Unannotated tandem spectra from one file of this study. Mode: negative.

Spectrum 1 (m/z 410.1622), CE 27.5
**>25%** 197.028 325.184
**<25%** 61.988 163.113 183.012 198.035 211.043 326.188 410.162

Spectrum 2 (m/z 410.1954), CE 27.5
**>25%** 61.988
**<25%** 63.056 70.962 82.025 86.061 96.922 104.122

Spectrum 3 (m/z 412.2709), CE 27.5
**>25%** 61.988 68.262 69.416 69.420 195.733 230.549
**<25%** 77.520

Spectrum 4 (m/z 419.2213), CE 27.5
**>25%** 59.014 61.989 66.007 119.050 134.047

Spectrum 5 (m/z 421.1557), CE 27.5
**>25%** 59.993 69.883 69.886 81.059 187.915 191.099 242.001 421.157

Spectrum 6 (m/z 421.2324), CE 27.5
**>25%** 59.014 103.015
**<25%** 116.929 125.874 127.870 265.147 295.229

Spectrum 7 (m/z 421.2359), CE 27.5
**>25%** 163.113 339.199 339.233
**<25%** 164.116 169.089 183.012 191.051 337.206 340.237 384.000

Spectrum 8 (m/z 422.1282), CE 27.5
**>25%** 99.926 100.934 115.921 116.929 422.128
**<25%** 84.939 100.077 101.934 116.921 125.929 126.093 129.056 130.087 156.923 184.991 212.003 212.987 216.981 320.187 341.233 376.122 404.116

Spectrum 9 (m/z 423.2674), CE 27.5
**>25%** 311.168 325.185
**<25%** 67.972 96.960 97.931 148.185 162.008 183.013 197.028 295.298 326.189 339.200 339.962 393.894

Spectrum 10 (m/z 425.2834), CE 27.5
**>25%** 96.960 99.926 155.936 265.149

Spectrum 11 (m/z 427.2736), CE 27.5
**>25%** 242.083 268.062 269.045 270.077 279.041 383.103 395.059
**<25%** 65.003 65.999 80.965 110.025 136.988 159.084 164.984 171.045 183.056 187.052 211.051 223.054 235.051 394.057 396.152

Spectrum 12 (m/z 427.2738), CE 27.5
**>25%** 59.014 61.988 70.064 96.960 99.926 100.934 115.921 116.928 126.905 215.195 221.154 223.112 255.031 268.038 351.756 391.123 411.945 427.273
**<25%** 179.065 226.864 346.320 389.387

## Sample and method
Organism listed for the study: Scutellaria barbata
MS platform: Q Exactive
Data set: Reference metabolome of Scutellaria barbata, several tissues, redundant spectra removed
